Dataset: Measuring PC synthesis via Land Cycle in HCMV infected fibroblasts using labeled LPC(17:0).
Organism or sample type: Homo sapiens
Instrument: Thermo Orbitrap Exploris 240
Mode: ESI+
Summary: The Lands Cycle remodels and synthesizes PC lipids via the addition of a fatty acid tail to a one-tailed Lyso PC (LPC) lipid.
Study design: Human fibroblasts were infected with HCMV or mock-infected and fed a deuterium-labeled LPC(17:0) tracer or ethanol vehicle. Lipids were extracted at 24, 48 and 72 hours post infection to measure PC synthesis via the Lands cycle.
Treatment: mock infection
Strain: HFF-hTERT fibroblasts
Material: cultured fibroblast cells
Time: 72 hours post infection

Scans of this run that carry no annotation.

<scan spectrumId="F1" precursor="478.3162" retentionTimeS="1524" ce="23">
<mzs>77.1588 122.3960 154.4471 216.2410 339.4951</mzs>
<intensities>79 85 90 81 100</intensities>
</scan>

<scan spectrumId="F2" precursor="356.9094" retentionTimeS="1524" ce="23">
<mzs>73.0410 233.7894 244.2576 287.0073 302.3193</mzs>
<intensities>80 100 68 87 71</intensities>
</scan>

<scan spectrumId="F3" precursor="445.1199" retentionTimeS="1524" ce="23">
<mzs>64.0505 90.8918 132.1593 178.9542 309.8352 359.0291</mzs>
<intensities>29 37 32 36 33 100</intensities>
</scan>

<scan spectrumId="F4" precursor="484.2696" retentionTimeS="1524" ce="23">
<mzs>90.9076 160.8072 272.0338 339.1846 484.2761</mzs>
<intensities>51 51 50 55 100</intensities>
</scan>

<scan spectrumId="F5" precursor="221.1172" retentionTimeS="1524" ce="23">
<mzs>51.0154 70.0071 75.9766 90.9766 109.8512 140.0999 149.9551 150.8299 159.9667 221.1171</mzs>
<intensities>5 5 7 31 5 5 5 5 6 100</intensities>
</scan>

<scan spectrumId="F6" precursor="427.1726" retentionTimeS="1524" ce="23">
<mzs>63.9659 66.9827 174.9976 427.1717</mzs>
<intensities>14 14 14 100</intensities>
</scan>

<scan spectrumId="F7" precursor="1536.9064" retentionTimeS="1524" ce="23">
<mzs>174.7144 232.4326 307.7505 477.6119 737.9695</mzs>
<intensities>86 76 100 89 91</intensities>
</scan>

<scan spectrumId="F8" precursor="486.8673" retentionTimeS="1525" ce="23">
<mzs>57.0804 64.0684 159.1418 274.7414 294.1183 369.8877</mzs>
<intensities>80 80 100 88 89 89</intensities>
</scan>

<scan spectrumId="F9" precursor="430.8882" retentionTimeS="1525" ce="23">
<mzs>125.0337 292.2320 360.0306 361.0259</mzs>
<intensities>43 47 57 100</intensities>
</scan>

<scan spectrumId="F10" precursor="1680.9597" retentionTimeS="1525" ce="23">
<mzs>218.8431 312.9120 337.2591 344.5938 369.9505 411.1140 425.1393 730.4421 1618.0807</mzs>
<intensities>76 82 92 92 93 87 83 79 100</intensities>
</scan>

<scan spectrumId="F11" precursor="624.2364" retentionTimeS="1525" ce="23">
<mzs>207.9646 219.8537 239.0942 295.1040 369.1207 447.5097</mzs>
<intensities>58 58 84 100 86 62</intensities>
</scan>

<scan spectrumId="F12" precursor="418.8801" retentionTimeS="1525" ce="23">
<mzs>58.6893 63.2449 66.2263 79.8935 110.3559 173.7602 214.5686 231.8464 247.4843 350.8920</mzs>
<intensities>64 56 63 64 56 57 57 59 58 100</intensities>
</scan>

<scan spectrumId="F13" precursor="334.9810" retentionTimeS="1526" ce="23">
<mzs>55.0495 127.0073 205.0236 223.8887</mzs>
<intensities>40 41 100 45</intensities>
</scan>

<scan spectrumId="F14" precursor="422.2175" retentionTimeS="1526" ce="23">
<mzs>52.3399 54.2975 55.1288 73.8382 77.0303 85.5800 105.7688 126.9456 145.5305 183.8397</mzs>
<intensities>94 97 95 100 94 90 90 91 100 89</intensities>
</scan>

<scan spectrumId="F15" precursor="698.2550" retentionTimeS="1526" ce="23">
<mzs>88.9783 111.1104 194.1131 221.0846 239.0955 295.1034 299.0616 369.1216 383.8625 625.1180</mzs>
<intensities>27 28 28 83 100 94 35 78 31 28</intensities>
</scan>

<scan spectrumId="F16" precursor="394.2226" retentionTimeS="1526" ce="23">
<mzs>133.9236 147.9729 174.1194</mzs>
<intensities>89 95 100</intensities>
</scan>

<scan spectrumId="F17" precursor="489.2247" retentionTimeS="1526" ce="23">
<mzs>89.0917 89.9397 158.8859 325.2405 377.8760 418.9950 489.2252</mzs>
<intensities>6 7 8 7 7 10 100</intensities>
</scan>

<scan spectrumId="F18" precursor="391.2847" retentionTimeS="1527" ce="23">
<mzs>54.0752 150.8337 173.8923 173.9913 217.7861 230.2614 288.0273</mzs>
<intensities>85 82 87 81 87 100 84</intensities>
</scan>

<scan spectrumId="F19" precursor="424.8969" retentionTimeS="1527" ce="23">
<mzs>58.9571 71.0927 126.0935 187.0031 265.9907 296.1992</mzs>
<intensities>89 100 93 87 96 93</intensities>
</scan>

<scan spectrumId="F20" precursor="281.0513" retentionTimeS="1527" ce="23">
<mzs>222.1496 231.1404 281.0510</mzs>
<intensities>46 47 100</intensities>
</scan>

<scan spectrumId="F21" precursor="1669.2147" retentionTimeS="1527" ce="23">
<mzs>169.6200 198.8145 220.9398 300.2475 335.7063 380.7705 440.3511 530.9597 668.3807 1191.3622</mzs>
<intensities>77 72 67 76 68 71 100 78 77 75</intensities>
</scan>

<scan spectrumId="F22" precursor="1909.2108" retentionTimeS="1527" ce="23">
<mzs>179.2468 181.9899 215.2310 217.5469 218.3073 459.3273 824.3729 1305.3362 1817.5804</mzs>
<intensities>87 100 87 78 82 85 84 90 99</intensities>
</scan>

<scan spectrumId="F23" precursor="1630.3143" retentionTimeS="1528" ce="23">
<mzs>176.8999 208.2686 237.5600 262.5214 309.7390 337.1224 500.2122 715.6061 972.3123 1097.2498</mzs>
<intensities>81 85 85 91 89 91 91 92 100 89</intensities>
</scan>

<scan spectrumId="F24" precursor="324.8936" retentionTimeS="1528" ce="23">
<mzs>54.2799 54.6952 56.4640 58.7287 84.3355 102.5052 207.1748 264.7100</mzs>
<intensities>79 84 88 98 100 91 85 89</intensities>
</scan>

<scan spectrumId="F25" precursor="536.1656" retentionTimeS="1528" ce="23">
<mzs>57.9172 76.9890 184.9820 196.0774 204.9565 281.0503 299.0616 415.0351 449.9308 503.1036</mzs>
<intensities>18 18 24 21 18 42 100 48 18 29</intensities>
</scan>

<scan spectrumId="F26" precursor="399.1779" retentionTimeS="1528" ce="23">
<mzs>50.7837 51.3818 61.5140 79.2580 92.6855 150.7689 215.8007 245.8257 262.4004 399.1777</mzs>
<intensities>2 2 3 2 2 2 2 2 2 100</intensities>
</scan>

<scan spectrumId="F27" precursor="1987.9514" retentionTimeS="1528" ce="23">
<mzs>164.8007 167.9902 190.5866 218.7054 221.1530 344.6352 551.6393 714.5806 1384.2327</mzs>
<intensities>83 87 83 76 78 76 81 90 100</intensities>
</scan>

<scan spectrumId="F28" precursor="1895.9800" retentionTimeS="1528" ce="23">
<mzs>151.4802 170.1246 182.1274 254.8598 433.2553 477.8422 738.4316</mzs>
<intensities>99 84 100 87 99 90 95</intensities>
</scan>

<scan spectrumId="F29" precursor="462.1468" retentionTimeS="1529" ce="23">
<mzs>64.9228 207.9897 221.0857 223.8243 279.7124 281.3019 426.3692</mzs>
<intensities>99 83 79 80 93 100 100</intensities>
</scan>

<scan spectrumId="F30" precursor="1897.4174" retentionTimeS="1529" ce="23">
<mzs>150.6011 159.8044 310.8025 604.2499 814.3334</mzs>
<intensities>94 100 97 98 96</intensities>
</scan>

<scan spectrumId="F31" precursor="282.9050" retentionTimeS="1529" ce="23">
<mzs>50.9740 77.9873 140.0783 156.1001 184.2372 191.2185 243.8638</mzs>
<intensities>77 96 83 86 89 95 100</intensities>
</scan>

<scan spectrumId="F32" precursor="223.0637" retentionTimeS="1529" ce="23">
<mzs>55.0435 158.1552 223.0638</mzs>
<intensities>14 11 100</intensities>
</scan>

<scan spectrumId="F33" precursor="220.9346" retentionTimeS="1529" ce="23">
<mzs>84.9392 90.9765</mzs>
<intensities>27 100</intensities>
</scan>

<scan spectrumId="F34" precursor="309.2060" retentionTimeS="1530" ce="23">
<mzs>97.1167 184.9434 218.2467 286.7401</mzs>
<intensities>94 91 100 95</intensities>
</scan>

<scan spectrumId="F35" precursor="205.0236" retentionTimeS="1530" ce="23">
<mzs>68.0537 88.9781 132.9540 142.0443 153.9951 169.1447 205.0231</mzs>
<intensities>9 19 8 7 7 7 100</intensities>
</scan>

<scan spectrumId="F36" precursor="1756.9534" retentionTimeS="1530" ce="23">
<mzs>151.2355 163.2441 188.1851 221.8015 226.9360 229.3361 312.3011 423.7552 474.2887 872.5852</mzs>
<intensities>96 90 93 95 92 91 96 98 99 100</intensities>
</scan>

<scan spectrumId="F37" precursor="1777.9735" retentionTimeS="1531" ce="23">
<mzs>226.6868 284.4510 361.4026 471.3179 473.3830 569.5600 688.6123 690.9418 1678.9989 1756.2407</mzs>
<intensities>85 82 80 82 87 85 99 98 100 90</intensities>
</scan>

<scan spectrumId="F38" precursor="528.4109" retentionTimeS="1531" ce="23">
<mzs>202.0658 204.0475 245.7700 374.3585 391.3575 519.6293</mzs>
<intensities>100 60 62 58 58 66</intensities>
</scan>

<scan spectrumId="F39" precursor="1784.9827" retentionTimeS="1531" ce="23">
<mzs>210.2466 225.8505 289.6545 357.1587 373.1779 647.2306 953.7955 1144.6442 1184.1460</mzs>
<intensities>54 56 58 58 55 69 64 79 100</intensities>
</scan>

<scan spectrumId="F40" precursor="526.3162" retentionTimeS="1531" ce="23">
<mzs>99.9732 211.8664 213.8914 255.2514 278.9940 384.0330</mzs>
<intensities>80 80 79 95 100 80</intensities>
</scan>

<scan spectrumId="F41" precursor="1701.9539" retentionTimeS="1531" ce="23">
<mzs>178.8558 199.3359 238.1223 313.5842 321.9031 385.5217 414.9543 635.0848 667.2216 872.9468</mzs>
<intensities>74 86 78 72 78 73 70 68 78 100</intensities>
</scan>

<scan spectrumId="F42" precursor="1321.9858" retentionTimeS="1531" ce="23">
<mzs>158.1093 242.1055 292.0577 364.7546 380.1107 516.7612 583.9559 706.9337 1027.2201 1321.9855</mzs>
<intensities>34 35 37 35 37 37 41 37 35 100</intensities>
</scan>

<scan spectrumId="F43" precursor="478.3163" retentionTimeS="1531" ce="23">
<mzs>59.9314 81.0736 88.0041 177.8365 291.2255 298.7621 307.3239 360.8604 405.1554</mzs>
<intensities>87 87 86 86 78 79 89 100 99</intensities>
</scan>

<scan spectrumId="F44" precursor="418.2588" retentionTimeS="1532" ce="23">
<mzs>57.8010 59.5650 88.5161 99.9383 127.2123 138.4474 197.6351 292.7993</mzs>
<intensities>90 86 90 92 83 95 90 100</intensities>
</scan>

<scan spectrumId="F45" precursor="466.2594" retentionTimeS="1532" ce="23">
<mzs>76.8862 281.2271 391.9714 425.2398 427.6938</mzs>
<intensities>72 77 100 78 74</intensities>
</scan>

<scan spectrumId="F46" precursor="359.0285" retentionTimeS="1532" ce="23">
<mzs>57.4183 59.1760 78.4730 99.3354 348.4987 359.0267</mzs>
<intensities>87 84 78 100 94 83</intensities>
</scan>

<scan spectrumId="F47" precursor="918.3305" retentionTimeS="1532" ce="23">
<mzs>96.9212 110.9812 135.1300 136.9012 192.8967 203.0709 465.2838 575.2902</mzs>
<intensities>91 99 91 98 100 86 98 98</intensities>
</scan>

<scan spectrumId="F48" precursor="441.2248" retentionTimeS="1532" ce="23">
<mzs>69.0691 98.9384 105.8935 175.9057 179.2147 287.7313 331.8084 441.2244</mzs>
<intensities>4 5 4 4 4 4 4 100</intensities>
</scan>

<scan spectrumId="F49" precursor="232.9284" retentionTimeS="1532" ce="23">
<mzs>157.9461 202.0886</mzs>
<intensities>57 100</intensities>
</scan>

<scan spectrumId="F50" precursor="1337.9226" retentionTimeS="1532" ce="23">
<mzs>139.8406 211.0255 450.7073 501.3623 730.5316 1206.4824</mzs>
<intensities>100 82 93 88 81 87</intensities>
</scan>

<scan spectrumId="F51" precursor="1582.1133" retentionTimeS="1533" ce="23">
<mzs>213.9035 273.9607 396.7839 631.5919 669.8000 680.3121 1055.2682 1120.8354 1233.5026 1235.9282</mzs>
<intensities>98 85 86 84 85 100 84 88 87 86</intensities>
</scan>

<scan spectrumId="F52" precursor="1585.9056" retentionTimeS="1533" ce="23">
<mzs>171.0584 201.3909 242.6446 266.5180 416.0469 452.1060 727.7676 916.5297 1378.7588 1390.2400</mzs>
<intensities>82 83 88 77 79 96 94 91 100 90</intensities>
</scan>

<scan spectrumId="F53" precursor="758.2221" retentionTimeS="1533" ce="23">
<mzs>167.0557 221.0845 239.0948 281.0509 299.0617 355.0700 359.0284 415.0364 429.0886 503.1075</mzs>
<intensities>13 14 22 30 100 40 36 42 58 57</intensities>
</scan>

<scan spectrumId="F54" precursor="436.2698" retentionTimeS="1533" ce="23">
<mzs>79.9754 130.1635 302.8238 399.7836 426.8735</mzs>
<intensities>69 71 76 74 100</intensities>
</scan>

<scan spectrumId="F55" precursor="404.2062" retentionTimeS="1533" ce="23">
<mzs>61.0559 131.9275 185.9044 350.1826</mzs>
<intensities>83 90 83 100</intensities>
</scan>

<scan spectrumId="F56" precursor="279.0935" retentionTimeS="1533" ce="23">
<mzs>55.0015 138.8815 198.2074 279.0932</mzs>
<intensities>20 20 21 100</intensities>
</scan>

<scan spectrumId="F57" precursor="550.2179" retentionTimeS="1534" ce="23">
<mzs>61.0696 111.0703 115.0683 170.8302 334.7547 489.2615 534.0883</mzs>
<intensities>100 94 89 98 90 97 93</intensities>
</scan>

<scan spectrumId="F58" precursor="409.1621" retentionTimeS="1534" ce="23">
<mzs>88.9781 126.1478 140.9581 142.8145 409.1613</mzs>
<intensities>40 38 33 40 100</intensities>
</scan>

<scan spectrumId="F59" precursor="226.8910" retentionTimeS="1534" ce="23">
<mzs>70.9490 90.9768 148.8642 226.8908</mzs>
<intensities>68 100 60 87</intensities>
</scan>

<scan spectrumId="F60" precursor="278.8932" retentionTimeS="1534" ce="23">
<mzs>64.0838 77.0491 84.0904 106.0480 152.0454</mzs>
<intensities>82 100 88 88 99</intensities>
</scan>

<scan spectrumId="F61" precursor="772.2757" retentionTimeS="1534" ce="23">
<mzs>107.9669 221.0846 295.1027 453.3870 487.7433 518.8414 647.8903 727.9199 741.1919</mzs>
<intensities>72 100 91 62 57 58 55 54 67</intensities>
</scan>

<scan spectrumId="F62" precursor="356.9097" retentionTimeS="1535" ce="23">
<mzs>50.0585 79.0542 103.1198 160.8752 273.9638 337.7503</mzs>
<intensities>100 96 89 91 89 94</intensities>
</scan>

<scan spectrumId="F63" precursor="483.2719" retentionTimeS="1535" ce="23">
<mzs>56.1922 63.9817 92.6290 107.3591 131.2123 134.2068 187.6805 238.8814 245.5642 276.8669</mzs>
<intensities>83 95 84 94 84 99 90 94 100 87</intensities>
</scan>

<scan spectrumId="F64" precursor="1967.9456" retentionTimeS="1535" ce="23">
<mzs>203.7758 284.2153 316.3976 395.0836 425.0971 472.8934 669.1747 801.4348 1106.1807 1826.6265</mzs>
<intensities>86 88 81 87 86 76 100 96 85 100</intensities>
</scan>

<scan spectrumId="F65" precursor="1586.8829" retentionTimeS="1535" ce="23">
<mzs>162.6488 187.4188 244.8772 302.4869 379.5915 808.5484 1155.5815 1334.7988 1395.2726</mzs>
<intensities>83 87 90 88 84 96 94 100 96</intensities>
</scan>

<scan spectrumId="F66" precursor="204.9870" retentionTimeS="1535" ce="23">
<mzs>53.9644 132.9268 204.9871</mzs>
<intensities>6 7 100</intensities>
</scan>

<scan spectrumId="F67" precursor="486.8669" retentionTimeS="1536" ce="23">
<mzs>57.2143 58.2694 60.6235 72.3421 85.2427 113.8894 116.5835 194.2971 324.5990 439.8477</mzs>
<intensities>85 83 83 97 91 90 85 81 100 94</intensities>
</scan>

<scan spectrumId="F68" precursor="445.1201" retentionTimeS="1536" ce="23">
<mzs>90.9362 246.8953 258.8823 268.7159 359.0294 429.0873</mzs>
<intensities>34 35 36 37 100 41</intensities>
</scan>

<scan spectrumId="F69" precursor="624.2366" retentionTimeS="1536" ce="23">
<mzs>76.9676 94.8859 181.2167 239.0951 295.1038 622.0698</mzs>
<intensities>41 41 41 100 75 53</intensities>
</scan>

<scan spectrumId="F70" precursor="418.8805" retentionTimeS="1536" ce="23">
<mzs>64.9051 67.2982 73.2434 81.2651 95.9266 96.8285 102.5060 114.1778 171.4985 343.3191</mzs>
<intensities>79 81 82 85 94 84 100 95 85 86</intensities>
</scan>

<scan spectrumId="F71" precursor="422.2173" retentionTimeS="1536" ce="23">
<mzs>59.4981 61.1095 64.3851 72.7299 88.1053 98.7760 126.0508 129.3418 141.6822 165.6127</mzs>
<intensities>96 96 100 98 95 83 91 93 83 87</intensities>
</scan>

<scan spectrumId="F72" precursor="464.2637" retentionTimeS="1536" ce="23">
<mzs>50.9593 78.9635 95.9513 184.1548 330.9677</mzs>
<intensities>92 100 95 100 83</intensities>
</scan>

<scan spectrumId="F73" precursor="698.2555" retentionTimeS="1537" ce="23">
<mzs>88.9782 221.0843 234.9221 239.0950 271.0584 282.9503 295.1033 369.1226 521.0114 568.0594</mzs>
<intensities>33 36 37 100 36 33 80 59 34 36</intensities>
</scan>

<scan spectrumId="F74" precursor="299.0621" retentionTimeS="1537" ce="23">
<mzs>118.8900 139.8323 152.0483 198.0812 299.0613</mzs>
<intensities>48 36 38 38 100</intensities>
</scan>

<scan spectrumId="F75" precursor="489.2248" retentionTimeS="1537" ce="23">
<mzs>88.9735 106.0877 145.9155 156.8450 185.2143 194.1451 212.7971 394.0620 418.9953 489.2244</mzs>
<intensities>7 6 7 7 6 6 6 7 10 100</intensities>
</scan>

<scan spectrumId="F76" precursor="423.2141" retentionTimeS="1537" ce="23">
<mzs>55.9800 63.0575 84.9787 101.9692 191.8728 275.0564 356.8917 423.2140</mzs>
<intensities>7 7 8 7 7 7 7 100</intensities>
</scan>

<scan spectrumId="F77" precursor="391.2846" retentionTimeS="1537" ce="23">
<mzs>61.9114 117.0199 122.9925 183.8066 357.9143</mzs>
<intensities>95 98 100 98 87</intensities>
</scan>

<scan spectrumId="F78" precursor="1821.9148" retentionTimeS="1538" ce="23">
<mzs>180.9652 184.3587 197.6804 233.0283 322.1469 337.4568 472.1059 1046.3495</mzs>
<intensities>85 83 92 91 96 100 85 91</intensities>
</scan>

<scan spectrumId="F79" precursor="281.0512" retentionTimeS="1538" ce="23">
<mzs>237.1428 253.1857 281.0518</mzs>
<intensities>38 40 100</intensities>
</scan>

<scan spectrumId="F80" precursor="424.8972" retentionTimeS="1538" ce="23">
<mzs>79.9020 85.8723 182.2214 197.0096</mzs>
<intensities>100 98 99 100</intensities>
</scan>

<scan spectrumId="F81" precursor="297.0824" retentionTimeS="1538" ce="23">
<mzs>58.0378 96.0371 168.8344 211.7780</mzs>
<intensities>80 86 92 100</intensities>
</scan>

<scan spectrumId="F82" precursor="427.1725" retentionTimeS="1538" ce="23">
<mzs>65.0671 133.9616 308.2397 342.2058 427.1740</mzs>
<intensities>17 16 17 16 100</intensities>
</scan>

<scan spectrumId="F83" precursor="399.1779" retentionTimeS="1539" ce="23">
<mzs>61.0859 199.0724 291.8946 399.1778</mzs>
<intensities>2 2 2 100</intensities>
</scan>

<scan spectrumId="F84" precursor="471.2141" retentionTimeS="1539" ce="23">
<mzs>65.8851 97.8561 103.9499 175.9465 399.7965 471.2144</mzs>
<intensities>30 25 32 25 25 100</intensities>
</scan>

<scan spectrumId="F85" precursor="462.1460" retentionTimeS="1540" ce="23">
<mzs>51.0613 89.9040 151.1719 185.9019 192.0973 243.1340 268.3147 275.8871 359.9318 408.4739</mzs>
<intensities>79 100 82 92 89 99 89 83 92 88</intensities>
</scan>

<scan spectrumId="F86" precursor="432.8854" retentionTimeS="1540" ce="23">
<mzs>50.2198 83.4043 95.8031 123.2802 215.1440 311.4843 329.5595 336.5561 399.4803</mzs>
<intensities>84 96 86 84 90 86 93 93 100</intensities>
</scan>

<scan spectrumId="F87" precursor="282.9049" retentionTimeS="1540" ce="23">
<mzs>114.9796 129.0774 204.8619</mzs>
<intensities>96 100 95</intensities>
</scan>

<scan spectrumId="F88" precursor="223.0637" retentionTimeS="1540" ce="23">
<mzs>78.0914 204.9105 207.0324 223.0638</mzs>
<intensities>11 10 17 100</intensities>
</scan>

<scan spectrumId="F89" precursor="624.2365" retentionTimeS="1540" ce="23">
<mzs>70.9630 78.0974 83.0880 88.9090 111.1073 414.9350</mzs>
<intensities>81 84 82 90 75 100</intensities>
</scan>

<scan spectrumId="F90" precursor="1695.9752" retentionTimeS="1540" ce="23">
<mzs>182.0304 201.0699 260.2246 376.4142 473.7036 480.3679 900.2309 1092.6222 1510.7609</mzs>
<intensities>76 76 86 78 82 82 78 89 100</intensities>
</scan>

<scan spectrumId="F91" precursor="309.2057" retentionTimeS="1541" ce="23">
<mzs>77.2005 86.6272 216.7173 266.4240</mzs>
<intensities>94 100 97 85</intensities>
</scan>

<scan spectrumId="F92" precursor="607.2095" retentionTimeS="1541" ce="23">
<mzs>124.8492 260.0226 354.1460 447.5498 489.8268 595.1613</mzs>
<intensities>100 81 89 92 98 98</intensities>
</scan>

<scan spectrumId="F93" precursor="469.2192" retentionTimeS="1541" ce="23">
<mzs>51.9103 59.8945 79.1124 184.8111 266.9003 287.1868 342.9183 469.2194</mzs>
<intensities>30 31 40 39 36 34 31 100</intensities>
</scan>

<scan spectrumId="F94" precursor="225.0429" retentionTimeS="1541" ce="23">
<mzs>88.9782 148.1891 183.9494 225.0429</mzs>
<intensities>25 30 24 100</intensities>
</scan>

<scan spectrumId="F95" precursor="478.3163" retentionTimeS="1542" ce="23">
<mzs>52.9123 61.9638 63.0119 66.0617 126.9057 164.0398 168.9665 238.2908 268.1604 355.4273</mzs>
<intensities>89 88 87 100 93 82 86 86 89 86</intensities>
</scan>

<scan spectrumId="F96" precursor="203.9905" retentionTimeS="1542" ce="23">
<mzs>62.8997 175.9971 182.1466 203.9907</mzs>
<intensities>12 10 11 100</intensities>
</scan>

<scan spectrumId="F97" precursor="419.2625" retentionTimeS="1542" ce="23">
<mzs>134.8740 196.0323 235.1147 380.4486</mzs>
<intensities>85 85 88 100</intensities>
</scan>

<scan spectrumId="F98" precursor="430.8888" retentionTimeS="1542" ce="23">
<mzs>53.9448 123.9695 124.0466 144.1055 150.0128 219.7857 233.0553 320.7460 361.0260</mzs>
<intensities>53 45 44 50 57 44 60 54 100</intensities>
</scan>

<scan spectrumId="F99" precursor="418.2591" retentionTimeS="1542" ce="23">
<mzs>77.3778 95.9052 107.3752 111.2441 112.6512 133.7457 146.3745 200.0662 401.6906</mzs>
<intensities>76 82 69 71 67 100 92 73 73</intensities>
</scan>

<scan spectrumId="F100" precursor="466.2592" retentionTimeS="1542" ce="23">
<mzs>56.9979 159.0977 248.2381 351.9519 379.8276</mzs>
<intensities>91 93 86 100 88</intensities>
</scan>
